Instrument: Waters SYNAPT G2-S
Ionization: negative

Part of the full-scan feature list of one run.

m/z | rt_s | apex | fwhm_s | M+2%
304.035 | 41 | 1.4e3 | 5 | -
220.083 | 41 | 1.1e3 | 4 | -
289.069 | 41 | 1.1e3 | 4 | -
171.006 | 41 | 9.8e2 | 7 | -
132.030 | 41 | 8.1e2 | 4 | -
126.019 | 41 | 7.2e2 | 4 | -
355.089 | 41 | 6.6e2 | 6 | -
202.036 | 41 | 6.1e2 | 4 | -
111.020 | 42 | 3.8e3 | 4 | -
273.029 | 42 | 3.2e3 | 6 | -
144.030 | 42 | 2.5e3 | 4 | -
648.202 | 42 | 1.7e3 | 4 | -
240.018 | 42 | 1.2e3 | 4 | -
747.270 | 42 | 1.2e3 | 3 | -
225.052 | 42 | 1.1e3 | 7 | -
242.078 | 42 | 9.2e2 | 5 | -
203.020 | 42 | 7.9e2 | 4 | -
876.314 | 42 | 7.6e2 | 3 | -
298.023 | 42 | 7.4e2 | 5 | -
673.234 | 42 | 5.2e2 | 4 | -
308.100 | 42 | 5.0e2 | 5 | -
258.074 | 42 | 4.4e2 | 4 | -
173.057 | 43 | 3.0e3 | 5 | -
317.074 | 43 | 2.5e3 | 6 | -
146.045 | 43 | 2.3e3 | 3 | -
241.979 | 43 | 2.3e3 | 5 | -
106.980 | 43 | 2.0e3 | 5 | -
207.050 | 43 | 1.4e3 | 5 | -
267.072 | 43 | 9.8e2 | 6 | -
194.997 | 43 | 9.7e2 | 5 | -
211.001 | 43 | 9.0e2 | 8 | -
220.004 | 43 | 7.7e2 | 5 | -
291.066 | 43 | 7.6e2 | 7 | -
102.056 | 43 | 6.2e2 | 5 | -
353.071 | 43 | 5.7e2 | 5 | -
289.015 | 43 | 5.2e2 | 8 | -
182.994 | 43 | 4.8e2 | 4 | -
159.030 | 44 | 4.4e3 | 8 | -
322.045 | 44 | 3.7e3 | 5 | -
258.025 | 44 | 3.0e3 | 5 | -
158.046 | 44 | 3.0e3 | 5 | -
236.060 | 44 | 2.9e3 | 4 | -
188.056 | 44 | 2.3e3 | 4 | -
487.131 | 44 | 2.0e3 | 5 | -
243.018 | 44 | 1.1e3 | 7 | -
115.039 | 44 | 1.1e3 | 7 | -
157.014 | 44 | 1.1e3 | 6 | -
162.023 | 44 | 9.6e2 | 5 | -
178.018 | 44 | 8.8e2 | 7 | -
314.020 | 44 | 8.5e2 | 5 | -
311.099 | 44 | 8.0e2 | 4 | -
236.024 | 44 | 5.3e2 | 5 | -
252.055 | 46 | 1.8e3 | 6 | -
208.028 | 46 | 9.7e2 | 12 | -
268.049 | 46 | 9.5e2 | 4 | -
857.245 | 46 | 9.2e2 | 10 | -
291.035 | 46 | 5.7e2 | 5 | -
442.985 | 47 | 4.1e3 | 6 | -
424.050 | 47 | 4.0e3 | 5 | -
235.041 | 47 | 2.6e3 | 6 | -
1087.293 | 47 | 1.6e3 | 3 | -
111.236 | 47 | 4.4e2 | 6 | -
178.880 | 47 | 2.9e2 | 5 | -
427.011 | 48 | 1.5e3 | 5 | -
111.252 | 48 | 9.9e2 | 3 | -
473.916 | 48 | 9.5e2 | 5 | -
111.209 | 48 | 8.5e2 | 5 | -
191.384 | 48 | 6.7e2 | 7 | -
191.448 | 48 | 6.6e2 | 5 | -
301.974 | 48 | 5.3e2 | 4 | -
111.241 | 48 | 5.1e2 | 7 | -
191.317 | 48 | 4.9e2 | 5 | -
635.013 | 49 | 1.8e3 | 5 | -
650.987 | 49 | 1.4e3 | 5 | -
191.334 | 49 | 1.1e3 | 4 | -
191.441 | 49 | 1.0e3 | 4 | -
191.453 | 49 | 9.3e2 | 5 | -
191.289 | 49 | 9.0e2 | 4 | -
191.359 | 49 | 9.0e2 | 8 | -
480.942 | 49 | 6.6e2 | 5 | -
111.247 | 49 | 6.4e2 | 6 | -
597.045 | 49 | 4.6e2 | 4 | -
111.260 | 49 | 4.4e2 | 4 | -
426.071 | 49 | 4.3e2 | 4 | -
111.265 | 49 | 3.7e2 | 6 | -
191.474 | 49 | 3.5e2 | 5 | -
191.325 | 49 | 3.4e2 | 9 | -
283.963 | 49 | 2.8e2 | 5 | -
458.959 | 50 | 2.5e3 | 6 | 18
495.079 | 50 | 1.8e3 | 9 | -
103.040 | 50 | 1.2e3 | 8 | -
464.964 | 50 | 4.9e2 | 5 | -
131.024 | 50 | 4.4e2 | 14 | -
271.057 | 51 | 2.1e3 | 4 | -
489.072 | 51 | 1.3e3 | 3 | -
565.061 | 51 | 1.0e3 | 3 | -
505.048 | 51 | 9.8e2 | 4 | -
251.077 | 51 | 9.5e2 | 3 | -
348.086 | 51 | 8.1e2 | 4 | -
245.078 | 52 | 4.3e3 | 3 | -
